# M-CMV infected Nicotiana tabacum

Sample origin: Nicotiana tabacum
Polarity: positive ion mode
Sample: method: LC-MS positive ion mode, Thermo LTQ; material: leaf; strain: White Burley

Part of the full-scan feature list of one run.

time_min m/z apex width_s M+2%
5.11 343.3 1.3e5 2 -
5.12 332.1 1.0e6 2 3
5.12 337.3 5.5e5 2 -
5.12 345.4 1.7e5 2 -
5.12 287.2 1.1e5 2 -
5.12 331.4 1.1e5 3 -
5.13 751.0 1.3e5 2 -
5.13 432.1 3.6e6 2 5
5.13 437.4 6.6e5 2 5
5.13 845.8 2.9e5 2 -
5.13 851.1 2.5e5 2 11
5.14 96.0 8.1e5 3 -
5.14 248.1 2.0e5 2 -
5.14 305.3 1.5e5 2 -
5.14 751.8 1.5e5 2 -
5.14 759.1 1.3e5 2 -
5.14 234.1 1.2e5 2 -
5.14 757.1 1.1e5 2 -
5.14 652.2 1.1e5 2 -
5.15 338.1 2.9e5 1 -
5.15 343.4 1.9e5 2 -
5.15 303.3 1.9e5 2 -
5.15 657.4 9.7e4 2 -
5.16 640.2 8.8e5 2 8
5.16 645.5 8.6e5 2 10
5.18 95.6 1.9e5 3 -
5.18 328.2 1.5e5 2 -
5.18 333.3 8.5e4 2 -
5.19 287.2 1.7e5 2 -
5.19 294.2 8.3e4 2 -
5.20 687.5 2.5e5 2 13
5.20 249.2 7.8e4 3 -
5.21 244.1 4.8e5 3 -
5.21 682.3 1.1e5 3 -
5.22 95.9 5.7e5 2 -
5.22 659.5 1.2e6 2 9
5.22 591.5 3.2e5 2 9
5.23 654.2 1.6e6 2 7
5.24 880.1 1.1e5 7 -
5.24 324.4 8.1e6 2 3
5.24 323.5 1.2e6 2 -
5.24 346.4 9.6e5 2 4
5.24 647.4 7.3e5 2 7
5.24 669.5 4.5e5 2 -
5.24 646.4 3.9e5 2 -
5.24 345.5 2.6e5 3 -
5.24 377.5 2.2e5 2 -
5.24 322.6 1.9e5 1 -
5.24 668.5 1.6e5 2 -
5.25 296.1 1.6e5 2 -
5.26 235.3 1.3e5 2 -
5.27 340.2 5.7e5 2 4
5.27 701.5 4.1e5 2 9
5.27 671.6 2.0e5 2 19
5.27 666.4 1.7e5 2 -
5.27 339.5 1.5e5 3 -
5.27 696.3 1.4e5 2 18
5.27 478.3 8.2e4 2 -
5.28 338.5 2.7e5 4 -
5.28 249.3 1.5e5 2 -
5.28 86.8 4.4e5 32 -
5.29 359.4 1.3e5 2 -
5.30 360.1 1.1e6 2 5
5.30 365.3 3.8e5 2 9
5.30 706.9 1.0e5 1 20
5.31 287.3 1.5e5 2 -
5.32 279.2 4.8e6 3 2
5.32 579.0 1.2e6 2 -
5.32 301.2 9.5e5 3 -
5.32 295.8 6.8e5 2 -
5.32 572.9 6.8e5 2 -
5.32 295.1 2.2e5 4 -
5.32 509.5 2.0e5 2 6
5.32 504.1 1.9e5 2 -
5.32 578.4 1.5e5 3 -
5.32 293.3 8.1e4 3 -
5.34 573.7 6.5e5 3 -
5.34 289.3 2.0e5 2 -
5.34 271.3 2.0e5 2 -
5.34 324.1 1.8e5 2 -
5.34 572.1 1.4e5 2 -
5.34 329.4 9.7e4 2 -
5.35 96.0 3.6e5 4 -
5.35 880.0 9.7e4 2 -
5.36 399.3 1.2e5 2 11
5.38 288.4 1.5e5 2 -
5.39 699.6 9.0e5 2 -
5.39 694.3 4.1e5 2 10
5.39 310.3 1.1e5 2 -
5.39 767.4 8.6e4 3 -
5.40 295.4 1.3e5 3 -
5.40 693.6 9.7e4 1 -
5.40 880.2 1.4e5 5 -
5.41 289.3 3.9e6 2 4
5.41 329.4 1.3e6 2 3
5.41 271.4 1.2e6 2 8
5.41 636.2 6.2e5 2 5
5.41 559.6 3.9e5 2 -
5.41 303.3 3.7e5 3 -
5.41 634.3 2.8e5 3 -
